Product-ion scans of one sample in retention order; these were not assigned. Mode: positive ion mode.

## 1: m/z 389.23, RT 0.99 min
235.2301:20 255.1631:14 271.1285:18 275.2327:13 279.1378:18 291.1957:29 302.9329:16 307.2639:18 325.2755:12 331.3043:13 333.2226:15 335.3136:19 345.4022:12 346.1505:17 353.3715:37 354.2424:13 371.1351:94 372.2060:100

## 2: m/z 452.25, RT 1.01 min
113.0879:37 277.0709:20 309.2007:26 378.1867:14 388.1180:14 391.4706:15 392.4338:16 393.3441:22 394.1998:19 401.4245:14 406.2487:14 407.4209:37 409.8159:21 417.3160:27 418.0980:14 434.4529:100 435.4656:42 444.0615:13

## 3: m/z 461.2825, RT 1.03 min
125.0420:17 155.0101:27 237.1691:16 255.0215:18 289.1612:19 291.1262:21 303.2622:29 321.2171:40 380.3837:16 387.3447:17 398.3792:18 401.0299:17 403.1186:20 416.1899:35 417.2850:20 426.6970:23 443.1137:83 444.3069:100

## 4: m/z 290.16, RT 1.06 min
101.0995:2 113.1503:2 167.0951:4 169.0921:14 205.1959:2 209.1741:3 213.1580:4 227.1320:21 245.2263:6 255.0877:10 272.1171:13 273.1693:100 274.1105:3

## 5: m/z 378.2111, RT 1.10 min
97.1238:42 99.0234:49 101.0493:44 111.0625:21 113.0337:49 115.0953:41 123.1513:71 131.0406:24 141.0782:26 154.9160:21 157.0629:44 158.8613:25 215.0582:24 248.2294:40 315.1057:29 343.0926:27 360.0634:75 361.2207:100

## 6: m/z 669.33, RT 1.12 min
125.0916:6 263.2548:8 295.2894:100 297.1945:7 309.1419:7 340.0701:16 481.4843:9 484.4382:10 494.9216:6 508.5270:14 523.4505:11 531.6553:8 539.4561:15 543.2329:13 575.4331:7 609.0416:24 651.0433:28 652.3998:99

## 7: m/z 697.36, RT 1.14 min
305.3362:27 323.3362:81 339.9664:42 342.3390:7 402.3483:11 424.1997:11 511.9476:16 512.6718:7 521.4383:8 550.7382:9 599.1789:12 611.5726:10 636.3077:9 637.3020:10 639.6057:9 653.4041:8 679.4308:9 680.4294:100

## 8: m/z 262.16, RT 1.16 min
97.1215:9 103.0298:3 111.1349:3 112.0979:4 127.0320:13 157.1546:5 163.0832:3 180.8806:3 185.1482:6 187.1070:9 199.0979:12 201.1148:6 202.1794:8 204.9695:6 207.1525:5 227.1223:23 235.2144:7 244.9662:100

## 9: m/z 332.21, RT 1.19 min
115.0189:4 125.0814:4 127.1230:6 141.1278:5 155.1299:4 157.1657:9 169.1733:8 209.9705:4 213.1414:6 226.9267:3 229.2046:5 255.1304:16 269.2578:15 273.1844:6 287.1389:26 297.1683:11 314.2701:18 315.1361:100

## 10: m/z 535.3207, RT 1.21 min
242.1729:10 281.2321:18 299.0228:10 383.2558:10 405.2845:18 437.2080:31 447.3629:9 457.3082:9 480.0523:9 487.9388:10 490.9402:14 491.8214:15 499.1754:13 500.3887:18 503.2956:49 516.9684:26 517.9668:49 519.2253:100

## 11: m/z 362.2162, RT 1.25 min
97.1181:35 99.0078:25 101.0871:12 111.1051:7 113.1059:21 123.1530:14 141.1015:11 157.0782:17 175.0725:7 181.1771:16 189.1781:6 232.1505:17 257.3081:9 264.2151:9 299.1934:17 317.1723:18 327.2677:15 345.2602:100

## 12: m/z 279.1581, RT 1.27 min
149.0893:27 153.1243:2 167.0541:5 195.1919:2 205.0023:100 215.1200:3 221.2813:4 233.1922:3 238.0040:3 261.2062:23

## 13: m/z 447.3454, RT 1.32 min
83.1131:4 85.0918:29 99.1092:27 131.1510:3 141.1190:90 149.0726:13 289.0790:100 307.2075:35 320.3539:4 362.2527:3 365.3421:3 389.1874:8 402.2586:7 411.2510:6 412.1769:3 429.1146:14 430.2950:17 431.1633:22

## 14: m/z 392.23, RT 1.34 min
71.0812:13 113.0548:64 123.1476:12 149.0919:63 150.0343:41 167.1127:24 169.0956:17 171.0599:22 262.2480:13 279.1920:25 280.1219:66 308.1202:12 329.3555:15 339.2946:13 347.2492:15 357.2633:24 374.1587:100 375.1721:81

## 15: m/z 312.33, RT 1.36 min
123.1243:11 164.1077:10 179.1155:14 181.0564:21 182.9086:15 187.2134:7 195.2478:11 224.1623:7 238.2823:9 241.1811:13 257.2163:8 266.3288:12 267.1935:14 271.2538:9 284.2740:45 294.3383:100 295.2973:49 296.2291:8

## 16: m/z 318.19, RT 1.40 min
95.1236:6 97.0250:8 99.0270:16 113.0908:22 115.0624:7 123.0801:6 125.1216:7 127.1341:5 141.1634:7 145.1671:5 157.0063:23 169.2034:13 183.1670:6 242.9501:7 255.2180:15 273.2283:8 283.1064:16 301.1339:100

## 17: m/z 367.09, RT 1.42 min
123.1075:3 137.1480:4 151.1245:4 165.1191:5 209.1124:4 237.1271:5 245.0781:4 265.1604:3 279.3084:4 293.1826:4 306.9973:8 308.9612:100 321.2169:6 331.4034:5 339.3161:5 340.1465:35 349.2062:40 350.1418:4

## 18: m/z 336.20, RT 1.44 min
113.1406:18 123.1613:22 127.0618:12 137.0202:15 162.0876:19 179.0542:22 220.0933:13 232.1791:12 270.1782:15 273.2119:33 276.3308:17 277.1832:13 279.0961:21 291.1645:46 300.2753:20 301.2462:12 318.2725:93 319.2713:100

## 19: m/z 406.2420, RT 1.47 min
99.1224:23 113.0822:13 123.1588:15 139.1161:21 157.0752:25 187.2196:17 195.0753:13 276.1638:63 325.3838:18 343.1922:33 345.0161:13 346.2101:26 361.2824:32 371.1702:22 378.2797:27 384.2741:15 387.6995:26 389.2527:100

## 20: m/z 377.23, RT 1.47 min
114.9725:87 118.1505:74 123.9118:81 134.9364:94 147.8478:98 161.1365:77 211.0252:100 238.2782:86 242.9404:95 311.9830:90 320.6971:87 337.7261:92 375.0934:80

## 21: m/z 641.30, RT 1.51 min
252.0513:10 267.2319:80 273.2838:16 307.1537:11 323.1503:11 339.9372:33 395.4226:12 452.8272:9 481.3216:12 513.6949:10 543.1912:10 567.2507:13 578.5124:10 583.1944:17 588.3970:9 591.1064:10 622.7313:12 624.1493:100

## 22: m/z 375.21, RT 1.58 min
111.0926:11 144.9720:14 183.0143:10 270.2253:11 271.0979:19 275.0322:17 277.1673:26 298.2863:11 312.1139:10 315.1389:26 316.0764:11 317.1112:11 332.1673:10 339.1923:11 340.0544:13 351.8293:27 357.1563:100 358.1785:95

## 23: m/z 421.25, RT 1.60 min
123.1550:13 188.1587:8 192.1178:7 273.2698:10 291.0737:17 320.2971:10 358.2902:9 361.3272:18 363.2824:10 375.2220:11 376.2257:100 377.0936:16 379.0875:13 384.9066:9 386.3430:9 388.1988:11 403.1818:71 404.2887:28

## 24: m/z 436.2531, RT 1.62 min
98.9938:70 111.0882:24 113.0785:23 123.1537:49 155.0712:18 157.1332:19 237.2985:19 273.2355:41 299.1794:19 304.3099:20 362.2628:27 376.4662:31 377.3428:26 391.3218:100 394.1994:18 401.3911:32 418.4512:87 419.1952:94

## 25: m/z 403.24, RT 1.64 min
138.0884:12 139.1232:20 197.1493:30 255.1772:17 283.0963:21 304.8992:20 312.2263:12 325.9103:16 329.2154:23 340.2898:21 343.1733:38 358.1542:19 359.0363:13 359.9404:15 368.4276:13 379.9229:11 385.2611:100 386.2504:61

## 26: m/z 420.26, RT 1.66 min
99.1054:15 123.1440:20 139.1481:19 141.1801:12 167.1608:14 175.1461:17 220.7675:11 288.8453:16 290.2709:44 339.3257:11 345.1938:12 347.2957:15 357.2655:21 375.2999:50 376.1938:14 385.2578:41 402.6762:100 403.3857:89

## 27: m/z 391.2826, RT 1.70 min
148.9367:100 167.0407:19 183.1535:3 261.0233:16 278.3371:4 279.1126:68 293.0705:3 328.2054:5 330.9181:2 346.1621:4 347.0504:2 348.0269:4 350.9685:2 356.0169:4 363.2152:4 373.1950:15 374.1740:5

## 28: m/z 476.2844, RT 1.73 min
138.1301:14 211.1245:16 275.1342:19 290.2902:15 321.1315:16 347.0924:18 357.2063:19 379.2566:25 403.2170:28 406.1982:16 416.7549:21 417.6551:26 419.1464:15 421.1933:13 433.2964:17 442.2668:18 459.3805:89 460.2887:100

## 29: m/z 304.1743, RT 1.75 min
95.0607:5 99.1000:9 109.1477:4 111.0721:7 113.1334:4 137.0923:4 141.0640:9 177.1139:5 199.2317:4 227.1184:8 241.1477:4 245.1663:12 254.7675:8 259.1010:16 260.0438:4 269.1560:8 286.2460:23 287.2003:100

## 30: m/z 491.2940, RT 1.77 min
183.1422:12 184.0828:24 261.1822:23 317.2687:14 331.1658:23 387.2992:24 403.0467:34 410.3774:16 417.3102:19 428.2486:22 428.9360:20 431.3960:29 445.2221:13 446.2204:13 454.9274:36 456.3185:18 473.1182:100 474.1871:70

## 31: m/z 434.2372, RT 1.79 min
111.0741:19 113.0370:16 123.1327:19 127.0964:13 137.1768:15 139.1245:19 141.1052:13 153.0851:13 157.1141:21 271.1695:18 322.9068:16 371.2368:26 374.1594:13 383.3238:12 389.2210:31 399.2928:38 416.1873:55 417.1700:100

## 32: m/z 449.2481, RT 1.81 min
125.0648:10 157.1592:29 245.2073:22 246.2604:14 260.1885:19 277.2682:12 320.0383:14 331.2180:12 387.3138:20 390.2235:12 392.0921:17 393.2873:21 405.0927:18 406.0864:16 414.3537:11 415.3518:23 432.3807:100 433.2359:41

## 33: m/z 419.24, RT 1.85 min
85.0952:19 149.1604:12 268.9687:10 275.2273:16 289.2357:14 293.2802:16 300.9888:10 320.9157:9 322.1352:8 345.2230:12 359.2842:29 363.3956:18 373.2892:14 374.4059:28 383.2992:17 384.1508:22 401.1432:100 402.2306:66

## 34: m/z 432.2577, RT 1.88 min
149.0616:27 273.7052:17 275.0248:56 279.1283:34 289.1531:38 293.2688:34 321.0340:33 335.3214:18 356.2576:20 359.3294:25 370.1842:38 374.0913:17 375.3217:16 388.4649:60 389.2641:20 398.1614:21 415.0605:59 416.1728:100

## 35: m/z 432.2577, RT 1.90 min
111.1190:6 113.1217:5 123.1500:8 153.1607:6 171.0386:6 183.1886:6 302.2633:12 322.0526:6 323.0544:6 337.3569:5 344.1716:5 351.2711:7 369.2305:24 372.3275:7 381.1978:5 387.2329:25 397.1156:15 415.3410:100

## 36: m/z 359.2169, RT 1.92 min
149.1750:20 210.9583:34 227.1938:15 244.9409:15 251.1655:28 255.3058:13 260.1720:13 271.0668:13 288.3487:16 299.1636:14 300.7628:19 302.3645:12 305.3120:15 314.2337:43 315.2124:55 318.8115:21 341.3044:100 342.1526:67

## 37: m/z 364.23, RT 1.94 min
97.0953:13 113.0875:29 115.1428:48 123.0988:44 137.0119:25 167.0299:22 169.0886:33 177.0965:17 251.2718:32 268.2361:12 301.0033:33 304.3117:38 308.1534:11 309.1064:23 321.2380:19 329.2786:37 346.3262:39 347.2893:100

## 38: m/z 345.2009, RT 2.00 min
101.0462:5 110.9595:14 113.1265:4 135.0700:5 151.0701:5 171.2232:4 204.0791:7 263.0837:4 271.1903:4 283.2683:11 293.3134:5 295.2001:4 301.0787:12 310.1904:8 311.2645:5 328.0929:39 329.1324:100 330.9463:6

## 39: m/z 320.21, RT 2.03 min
97.1270:10 101.1199:9 137.1281:8 139.0421:9 155.0485:7 157.0846:22 159.0951:15 169.1934:13 185.1280:10 222.2155:7 243.0831:8 260.2562:8 275.1518:23 276.1045:8 285.1481:26 292.2896:7 302.1235:40 303.0959:100

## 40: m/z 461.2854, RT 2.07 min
115.1490:3 139.0889:5 141.0016:4 157.0419:6 283.1806:3 332.1985:5 341.1957:3 359.3338:4 377.1351:3 381.0989:3 385.1192:3 399.4035:11 402.3687:4 416.4437:4 417.2937:8 426.3179:3 427.3243:15 445.2843:100

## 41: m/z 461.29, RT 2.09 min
123.1550:17 141.1317:15 155.1141:18 198.0938:11 253.1096:12 289.3101:33 303.2440:29 321.1812:15 328.7682:14 363.0662:24 370.3705:15 401.1933:41 403.2332:11 415.1276:24 416.2926:15 419.3268:21 443.1500:100 444.1456:72

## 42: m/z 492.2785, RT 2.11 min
131.1441:14 214.0156:11 276.8560:12 333.2220:11 360.3159:17 363.3149:14 404.2532:11 420.2515:12 431.3165:11 433.3801:37 435.3115:12 437.3921:11 447.2741:21 448.2236:17 457.3598:10 475.0058:100 476.0808:57 482.3650:13

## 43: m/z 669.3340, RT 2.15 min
165.1444:5 213.1177:7 295.3076:81 340.1388:28 383.2284:5 395.4805:7 407.4014:8 411.3700:9 479.2063:10 539.1667:7 549.2249:7 571.2217:16 572.2097:11 611.4486:6 633.1825:6 650.2204:18 651.2538:44 652.3447:100

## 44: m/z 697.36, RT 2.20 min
167.2070:6 207.1263:12 233.0734:8 305.3152:22 323.3996:100 339.9862:43 361.0410:6 363.1761:9 497.2544:8 505.1354:9 512.5458:9 579.2755:17 587.1530:7 599.2257:16 609.0308:8 631.9507:9 679.5529:44 680.3657:91

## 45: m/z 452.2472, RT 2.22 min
125.0109:10 137.1742:17 151.9352:12 189.0038:9 233.1245:10 322.2556:12 328.7766:14 348.2199:11 389.3086:14 391.1905:17 393.0329:13 394.1733:23 407.2172:15 410.8766:16 411.7072:10 417.0168:17 434.3066:100 435.2273:38

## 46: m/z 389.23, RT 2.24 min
123.0702:12 211.1392:20 217.1606:21 224.0345:12 263.1918:16 265.1511:16 269.1871:21 278.2441:16 291.2908:24 305.0839:16 326.3611:23 327.0284:18 343.3238:15 344.3397:26 345.2726:20 361.1474:23 371.2451:100 372.3182:96

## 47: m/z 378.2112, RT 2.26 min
99.1388:12 153.1772:10 173.2233:12 207.2593:11 233.2112:10 235.1433:17 287.3083:26 296.6794:10 316.2626:15 317.1767:12 319.2470:17 321.0485:12 333.2703:12 334.8340:20 337.6684:12 343.2408:19 361.2344:100 362.2197:34

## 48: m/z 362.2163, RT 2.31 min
111.1064:3 113.1377:22 126.9835:4 153.1074:5 181.1940:4 211.1667:3 215.1622:6 232.2276:12 271.2502:5 272.1310:6 295.2635:3 299.1350:15 302.0368:3 317.2068:19 319.2674:3 327.2272:6 345.0083:100 347.3343:3

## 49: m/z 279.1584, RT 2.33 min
135.1786:3 149.1097:18 163.1575:2 167.1599:3 205.0577:100 221.1396:6 233.1726:3 237.1185:4 243.2255:2 261.1769:28

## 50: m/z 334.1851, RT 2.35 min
101.0883:31 109.0754:26 111.1238:21 113.0871:36 115.0691:43 121.1030:16 166.9984:46 169.1976:26 171.1629:58 181.2233:15 233.1642:17 253.1028:21 257.0987:25 259.0862:17 266.2886:15 274.1172:20 299.1324:47 317.2143:100

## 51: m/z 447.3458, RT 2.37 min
85.1069:26 149.0288:8 282.2323:3 289.2299:100 307.2188:30 358.3532:3 366.3887:3 389.2638:3 402.2584:4 403.0956:2 411.0687:4 429.2345:12 430.2470:10 431.1786:32

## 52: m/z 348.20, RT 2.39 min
113.0000:16 153.1948:14 155.1206:11 167.0473:9 175.1958:12 176.2161:11 193.2224:12 216.1643:11 235.1644:12 259.0104:10 262.8559:15 285.1066:25 297.2990:10 303.1657:28 305.1768:13 312.0646:14 330.3002:67 331.2224:100

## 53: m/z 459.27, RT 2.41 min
113.0781:13 123.1060:14 150.1888:14 197.2234:26 269.1385:30 285.2479:16 311.3091:27 327.2313:18 345.1270:14 360.9548:39 371.2559:13 399.0847:23 401.0814:24 403.2368:73 414.1273:16 415.0653:24 441.0507:69 442.0848:100

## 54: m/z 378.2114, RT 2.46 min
109.1124:25 111.0724:33 113.1531:67 115.1102:36 123.1491:41 141.1292:50 155.0500:48 157.1389:35 159.1649:28 165.1748:32 248.1643:67 257.3041:21 297.1380:21 314.7875:37 332.9850:45 343.3471:32 360.4035:100 361.3929:67

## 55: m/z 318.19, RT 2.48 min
97.0282:8 101.1198:5 111.1462:6 113.0982:18 123.1019:4 141.0975:7 157.0981:21 167.1784:5 183.2208:4 187.9850:4 215.1552:6 243.1459:7 253.2657:4 255.1867:5 273.1445:20 283.1375:8 300.2506:7 301.2229:100

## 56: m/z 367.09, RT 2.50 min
123.1187:4 137.0042:2 185.0076:2 193.1339:2 224.9987:2 237.1487:7 253.3064:2 279.1668:3 291.1245:3 293.1565:4 306.1426:3 309.0194:100 321.3670:4 331.2018:3 340.0654:32 349.3482:30

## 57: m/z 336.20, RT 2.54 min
99.1369:13 113.1389:13 115.1201:21 121.1384:12 123.1541:23 125.1260:10 165.1208:13 210.2216:9 234.1488:10 245.2283:20 265.7547:13 274.2302:10 283.0009:13 284.9715:18 291.2937:23 301.2095:88 318.2157:65 319.0463:100

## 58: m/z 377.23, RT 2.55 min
101.0600:31 110.0198:28 144.0621:56 151.1793:32 171.8997:36 185.7772:30 191.8520:28 198.8975:43 265.7348:32 278.8512:100 358.9194:34

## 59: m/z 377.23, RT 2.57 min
109.1077:11 191.2436:10 229.2454:7 249.0392:7 257.1415:8 259.2432:6 278.9498:15 287.0334:10 300.0552:7 317.2906:10 318.1811:10 321.2467:7 336.8961:7 341.2203:28 342.2930:15 350.3752:9 359.1358:100 360.1872:80

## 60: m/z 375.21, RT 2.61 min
160.9236:8 168.1346:11 170.1725:9 179.0059:9 255.1134:16 257.1266:10 263.2115:13 277.2127:19 293.2548:15 302.1621:9 317.0533:10 329.3211:9 330.3283:30 339.9588:21 347.3456:12 357.1101:55 358.1401:100 359.0452:12

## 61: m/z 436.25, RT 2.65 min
99.0958:16 113.1441:18 115.1474:20 139.0795:14 157.1375:21 232.1343:12 306.0955:13 325.0860:14 373.3010:29 377.2804:10 381.0352:12 390.7161:23 391.3594:37 401.2590:46 404.2895:14 418.1542:97 419.3162:100 428.2909:15

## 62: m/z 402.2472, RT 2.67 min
124.1355:6 157.0468:7 202.1294:22 203.1280:24 305.2020:10 340.3555:9 341.2421:6 343.2430:8 358.3606:14 359.1249:6 367.2361:14 368.2401:15 371.2548:6 375.3093:13 385.1075:78 386.2020:100 387.1279:7 395.3475:10

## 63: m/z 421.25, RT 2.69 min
289.3294:8 320.2545:25 321.1562:10 358.1962:8 361.2137:9 363.3073:14 375.1695:15 376.3789:45 377.2875:9 385.3037:11 386.2637:19 389.2770:9 393.1744:8 403.2621:100 404.2355:71 412.1539:56 412.7564:67 413.3659:26

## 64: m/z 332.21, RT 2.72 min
113.1101:4 127.0879:4 185.1819:4 201.1394:5 227.1811:5 248.1311:4 251.0879:4 255.0997:7 269.1998:12 272.2403:5 279.1570:5 286.1546:7 287.1649:18 296.3136:7 297.2069:28 300.1268:6 314.2044:43 315.1412:100

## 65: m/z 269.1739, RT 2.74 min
95.0850:19 109.1007:40 123.1165:30 139.0750:19 151.1478:17 153.0906:25 163.1477:39 165.1633:76 167.0698:12 167.1062:11 181.0855:13 181.1582:17 191.1424:14 205.1583:23 209.1530:100 233.1530:24 251.1636:30 269.1739:60

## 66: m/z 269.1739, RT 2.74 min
147.1561:2 151.1679:4 163.1698:3 165.1877:3 167.1434:3 177.1678:3 179.1948:4 181.1432:5 187.1866:3 189.2145:7 191.1768:2 195.2069:3 205.2108:15 207.1703:7 209.1971:13 223.1916:12 233.1817:34 251.2026:100

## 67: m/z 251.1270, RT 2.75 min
149.0594:40 153.0697:3 205.1219:68 233.1168:100 241.9870:4 251.1262:2

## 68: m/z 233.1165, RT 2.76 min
121.0281:8 149.0595:100 177.0908:3 205.1220:92 233.1171:19

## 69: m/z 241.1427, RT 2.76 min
97.1007:9 121.1008:5 125.0594:11 135.1166:9 139.0751:16 149.1321:14 151.1478:12 153.0544:13 159.1165:5 163.1114:7 165.0907:15 167.0700:16 177.1271:52 179.1427:7 195.1376:22 205.1219:96 223.1325:100 241.1425:34

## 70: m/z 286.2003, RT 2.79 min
123.1661:2 168.2205:5 198.1485:2 222.2555:4 229.0949:2 230.2296:4 239.2521:2 240.1794:24 250.3096:3 268.1738:46 269.1880:100

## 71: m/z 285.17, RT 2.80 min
137.0594:12 151.0750:15 151.1477:14 155.0699:7 165.0907:14 169.0856:7 175.1475:8 179.0699:7 183.0647:13 197.0803:14 203.1426:6 211.0960:6 211.1688:10 221.1530:16 239.1636:83 249.1478:10 267.1585:49 285.1688:100

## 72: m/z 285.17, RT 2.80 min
151.1348:4 165.1255:3 183.0859:5 197.0974:5 203.1353:2 207.1438:3 211.1140:4 221.1367:12 223.1732:3 225.2110:3 229.1306:17 231.1490:3 239.1480:73 249.1428:7 267.1443:100 268.1411:4

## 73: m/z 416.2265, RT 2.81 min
123.1482:11 176.1358:3 202.1115:80 216.1441:100 241.1833:3 242.1958:2 284.1986:9 298.2032:6 359.2566:3 360.1634:3 371.2105:3 381.3527:2 397.3190:3 398.2648:6 399.2700:9

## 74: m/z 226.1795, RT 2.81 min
95.0850:5 97.1006:4 107.0851:5 111.0801:3 114.0909:3 121.1008:6 124.1118:4 138.1274:3 163.1477:31 173.1320:8 180.1743:52 181.1582:17 190.1587:3 191.1430:3 198.1848:21 208.1691:57 209.1532:7 226.1798:100

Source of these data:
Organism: Homo sapiens
MS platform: LTQ Orbitrap Velos
Study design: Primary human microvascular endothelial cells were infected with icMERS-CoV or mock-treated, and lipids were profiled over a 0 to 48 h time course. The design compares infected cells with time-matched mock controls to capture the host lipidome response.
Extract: MPLEx chloroform phase (lipids)
Method: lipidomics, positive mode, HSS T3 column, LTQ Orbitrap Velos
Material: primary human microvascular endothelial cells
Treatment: icMERS-CoV infection
Time: 48 h
Data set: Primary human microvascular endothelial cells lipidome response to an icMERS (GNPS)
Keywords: omics, lipidomics, MERS-CoV
